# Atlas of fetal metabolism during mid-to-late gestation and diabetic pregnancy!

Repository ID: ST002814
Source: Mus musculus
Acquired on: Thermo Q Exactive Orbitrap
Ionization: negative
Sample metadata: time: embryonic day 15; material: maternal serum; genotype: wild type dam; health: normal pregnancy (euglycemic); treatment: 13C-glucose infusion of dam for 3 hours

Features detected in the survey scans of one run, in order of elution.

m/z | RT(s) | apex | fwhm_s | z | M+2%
182.942 | 1179 | 2.2e4 | 39 | - | -
300.915 | 1183 | 4.2e4 | 171 | - | -
182.896 | 1186 | 1.1e5 | 36 | - | -
277.924 | 1186 | 3.1e4 | 175 | - | -
457.819 | 1186 | 2.5e4 | 121 | - | -
237.931 | 1186 | 2.0e4 | 146 | - | -
387.843 | 1190 | 2.0e4 | 178 | - | -
426.853 | 1193 | 2.9e4 | 156 | - | -
445.810 | 1193 | 2.4e4 | 157 | - | -
326.874 | 1193 | 2.0e4 | 96 | - | -
452.816 | 1193 | 1.7e4 | 164 | - | -
281.248 | 1193 | 1.7e4 | 25 | - | -
292.908 | 1197 | 2.8e4 | 167 | - | -
335.881 | 1197 | 1.8e4 | 117 | - | -
183.027 | 1200 | 1.2e5 | 85 | - | -
438.863 | 1200 | 3.3e4 | 146 | - | -
171.076 | 1200 | 3.1e4 | 71 | - | -
384.841 | 1200 | 2.4e4 | 167 | - | -
371.868 | 1200 | 2.3e4 | 150 | - | -
332.900 | 1204 | 5.7e4 | 157 | - | -
224.915 | 1204 | 3.1e4 | 182 | - | -
184.952 | 1204 | 2.6e4 | 176 | - | -
484.848 | 1204 | 2.3e4 | 160 | - | -
343.868 | 1204 | 2.0e4 | 142 | - | -
422.842 | 1204 | 1.6e4 | 103 | - | -
334.895 | 1207 | 3.8e5 | 160 | - | -
162.959 | 1207 | 2.4e5 | 103 | - | -
266.928 | 1207 | 1.2e5 | 164 | - | -
375.868 | 1207 | 4.9e4 | 168 | - | -
306.921 | 1207 | 4.1e4 | 153 | - | -
437.823 | 1207 | 3.1e4 | 156 | - | -
366.887 | 1207 | 3.0e4 | 149 | - | -
184.952 | 1207 | 2.9e4 | 210 | - | -
449.832 | 1207 | 2.9e4 | 121 | - | -
184.989 | 1207 | 2.8e4 | 21 | - | -
95.002 | 1207 | 2.1e4 | 194 | - | -
338.883 | 1207 | 1.9e4 | 128 | - | -
485.820 | 1207 | 1.5e4 | 60 | - | -
182.937 | 1211 | 1.1e5 | 46 | - | -
372.892 | 1211 | 5.9e4 | 142 | - | -
506.830 | 1211 | 4.8e4 | 157 | - | -
367.880 | 1211 | 4.3e4 | 57 | - | -
347.884 | 1211 | 4.2e4 | 143 | - | -
404.839 | 1211 | 3.8e4 | 203 | - | -
382.861 | 1211 | 3.1e4 | 199 | - | -
264.907 | 1211 | 2.7e4 | 153 | - | -
490.804 | 1211 | 2.3e4 | 131 | - | -
322.894 | 1211 | 1.9e4 | 210 | - | -
488.825 | 1211 | 1.6e4 | 135 | - | -
391.865 | 1211 | 1.6e4 | 64 | - | -
294.903 | 1214 | 4.8e5 | 167 | - | -
400.866 | 1214 | 2.9e5 | 160 | 1 | -
182.899 | 1214 | 1.0e5 | 21 | - | -
272.921 | 1214 | 9.8e4 | 167 | - | -
440.859 | 1214 | 8.3e4 | 150 | - | -
482.820 | 1214 | 3.2e4 | 121 | - | -
612.794 | 1214 | 2.5e4 | 153 | - | -
386.845 | 1214 | 2.1e4 | 185 | - | -
370.871 | 1214 | 2.0e4 | 96 | - | -
460.840 | 1214 | 1.9e4 | 166 | - | -
479.814 | 1214 | 1.7e4 | 138 | - | -
312.913 | 1218 | 1.8e5 | 157 | - | -
200.956 | 1218 | 1.5e5 | 203 | - | -
116.927 | 1218 | 5.7e4 | 88 | - | -
498.794 | 1218 | 2.8e4 | 185 | - | -
378.884 | 1218 | 2.6e4 | 96 | - | -
396.849 | 1218 | 2.6e4 | 117 | - | -
229.934 | 1218 | 2.5e4 | 167 | - | -
342.871 | 1218 | 2.4e4 | 159 | - | -
318.887 | 1218 | 2.3e4 | 113 | - | -
432.857 | 1218 | 2.0e4 | 150 | - | -
356.903 | 1218 | 1.8e4 | 139 | - | -
346.870 | 1218 | 1.8e4 | 121 | - | -
230.935 | 1218 | 1.6e4 | 149 | - | -
734.732 | 1218 | 1.6e4 | 75 | - | -
182.935 | 1222 | 1.2e5 | 36 | - | -
184.934 | 1222 | 3.9e4 | 50 | - | -
185.025 | 1222 | 3.7e4 | 88 | - | -
377.982 | 1222 | 3.3e4 | 142 | - | -
268.923 | 1222 | 3.1e4 | 153 | - | -
100.974 | 1222 | 2.7e4 | 57 | - | -
548.791 | 1222 | 2.6e4 | 132 | - | -
94.969 | 1222 | 2.1e4 | 46 | - | -
335.898 | 1222 | 1.8e4 | 167 | - | -
546.822 | 1222 | 1.7e4 | 135 | - | -
429.835 | 1225 | 3.2e4 | 121 | - | -
450.828 | 1225 | 2.7e4 | 167 | - | -
432.837 | 1225 | 2.3e4 | 160 | - | -
493.807 | 1225 | 1.8e4 | 149 | - | -
554.796 | 1228 | 1.7e4 | 185 | - | -
426.832 | 1232 | 1.9e4 | 153 | - | -
346.853 | 1232 | 1.8e4 | 157 | - | -
418.845 | 1232 | 1.7e4 | 21 | - | -
182.990 | 1236 | 1.1e5 | 25 | - | -
295.906 | 1236 | 1.8e4 | 160 | - | -
448.834 | 1239 | 3.6e4 | 164 | - | -
182.938 | 1243 | 1.0e5 | 21 | - | -
280.881 | 1243 | 2.3e4 | 231 | - | -
100.987 | 1243 | 2.3e4 | 92 | - | -
453.797 | 1243 | 1.6e4 | 99 | - | -
182.942 | 1246 | 1.8e4 | 42 | - | -
398.836 | 1250 | 1.7e4 | 74 | - | -
260.923 | 1253 | 2.3e4 | 230 | - | -
316.891 | 1260 | 3.8e4 | 176 | - | -
94.969 | 1260 | 2.0e4 | 149 | - | -
182.897 | 1264 | 1.1e5 | 42 | - | -
182.938 | 1264 | 1.0e5 | 17 | - | -
442.828 | 1264 | 3.3e4 | 142 | - | -
182.935 | 1267 | 1.2e5 | 81 | - | -
234.944 | 1267 | 5.5e4 | 225 | - | -
116.927 | 1267 | 4.4e4 | 28 | - | -
178.974 | 1267 | 3.9e4 | 341 | - | -
138.940 | 1271 | 4.1e5 | 60 | - | -
514.769 | 1271 | 1.7e4 | 74 | - | -
182.998 | 1274 | 3.2e4 | 25 | - | -
393.955 | 1274 | 2.4e4 | 209 | - | -
327.984 | 1278 | 2.9e4 | 187 | - | -
182.980 | 1281 | 2.9e4 | 42 | - | -
240.889 | 1281 | 2.7e4 | 209 | - | -
120.971 | 1285 | 2.2e5 | 377 | - | -
182.988 | 1285 | 1.0e5 | 43 | - | -
292.874 | 1285 | 2.8e4 | 81 | - | -
358.846 | 1285 | 2.3e4 | 102 | - | -
492.789 | 1285 | 2.2e4 | 74 | - | -
458.803 | 1285 | 2.0e4 | 81 | - | -
154.914 | 1289 | 3.8e4 | 81 | - | -
276.853 | 1289 | 3.2e4 | 64 | - | -
476.814 | 1289 | 3.0e4 | 194 | - | -
236.860 | 1289 | 2.9e4 | 53 | - | -
179.055 | 1289 | 2.7e4 | 353 | - | -
332.866 | 1289 | 1.9e4 | 102 | - | -
298.876 | 1289 | 1.6e4 | 77 | - | -
103.997 | 1289 | 1.6e4 | 314 | - | -
182.938 | 1292 | 8.8e4 | 31 | - | -
198.904 | 1292 | 5.1e4 | 81 | - | -
392.833 | 1292 | 4.4e4 | 87 | - | -
250.918 | 1292 | 3.3e4 | 98 | - | -
536.781 | 1292 | 2.4e4 | 110 | - | -
202.917 | 1292 | 1.6e4 | 102 | - | -
371.973 | 1292 | 1.5e4 | 119 | - | -
310.884 | 1296 | 2.1e4 | 73 | - | -
174.917 | 1299 | 2.6e4 | 126 | - | -
222.020 | 1299 | 2.3e4 | 84 | - | -
370.851 | 1303 | 6.5e4 | 94 | 1 | 16
352.840 | 1303 | 2.7e4 | 70 | - | -
287.991 | 1303 | 2.0e4 | 84 | - | -
386.825 | 1303 | 1.5e4 | 59 | - | -
101.059 | 1306 | 3.3e5 | 42 | - | -
210.925 | 1306 | 6.0e4 | 87 | - | -
552.755 | 1306 | 1.8e4 | 45 | - | -
245.977 | 1306 | 1.7e4 | 288 | - | -
182.898 | 1309 | 1.0e5 | 28 | - | -
270.892 | 1309 | 8.1e4 | 80 | - | -
306.002 | 1309 | 1.8e4 | 134 | - | -
183.030 | 1320 | 1.1e5 | 60 | - | -
330.858 | 1320 | 4.6e4 | 73 | 1 | -
256.901 | 1320 | 1.9e4 | 293 | - | -
78.957 | 1320 | 1.8e4 | 325 | - | -
276.925 | 1323 | 2.7e4 | 69 | - | -
336.867 | 1327 | 5.9e4 | 124 | - | -
198.948 | 1327 | 2.6e4 | 79 | - | -
176.940 | 1327 | 2.4e4 | 129 | - | -
114.950 | 1331 | 4.5e4 | 150 | - | -
182.946 | 1331 | 4.2e4 | 14 | - | -
252.943 | 1331 | 3.2e4 | 65 | - | -
315.884 | 1331 | 3.0e4 | 98 | - | -
254.930 | 1331 | 2.9e4 | 80 | - | -
118.950 | 1331 | 2.3e4 | 113 | - | -
370.892 | 1331 | 2.2e4 | 48 | - | -
250.947 | 1334 | 4.1e5 | 92 | - | -
182.896 | 1334 | 9.8e4 | 17 | - | -
154.958 | 1334 | 9.2e4 | 94 | - | -
154.971 | 1334 | 5.9e4 | 76 | - | -
294.910 | 1334 | 5.8e4 | 119 | - | -
176.934 | 1334 | 5.1e4 | 94 | - | -
232.948 | 1334 | 3.6e4 | 73 | - | -
255.918 | 1334 | 2.8e4 | 103 | - | -
430.817 | 1334 | 2.5e4 | 109 | - | -
173.969 | 1334 | 1.9e4 | 83 | - | -
288.069 | 1334 | 1.8e4 | 76 | - | -
355.877 | 1334 | 1.7e4 | 110 | - | -
172.969 | 1337 | 3.8e5 | 94 | - | -
194.951 | 1337 | 1.8e5 | 125 | - | -
182.987 | 1337 | 8.7e4 | 31 | - | -
251.946 | 1337 | 4.3e4 | 96 | - | -
256.915 | 1337 | 1.8e4 | 100 | - | -
254.918 | 1341 | 2.6e5 | 97 | - | -
332.895 | 1341 | 7.5e4 | 95 | - | -
292.915 | 1341 | 3.0e4 | 62 | - | -
194.963 | 1341 | 2.3e4 | 101 | - | -
112.934 | 1341 | 2.1e4 | 93 | - | -
320.889 | 1341 | 1.9e4 | 162 | - | -
354.902 | 1341 | 1.7e4 | 88 | - | -
352.894 | 1341 | 1.6e4 | 69 | - | -
328.924 | 1344 | 2.8e5 | 105 | 1 | -
314.885 | 1344 | 1.7e5 | 105 | - | -
243.979 | 1344 | 4.5e4 | 361 | - | -
158.942 | 1344 | 2.8e4 | 259 | - | -
232.936 | 1344 | 1.9e4 | 82 | - | -
121.039 | 1344 | 1.5e4 | 234 | - | -
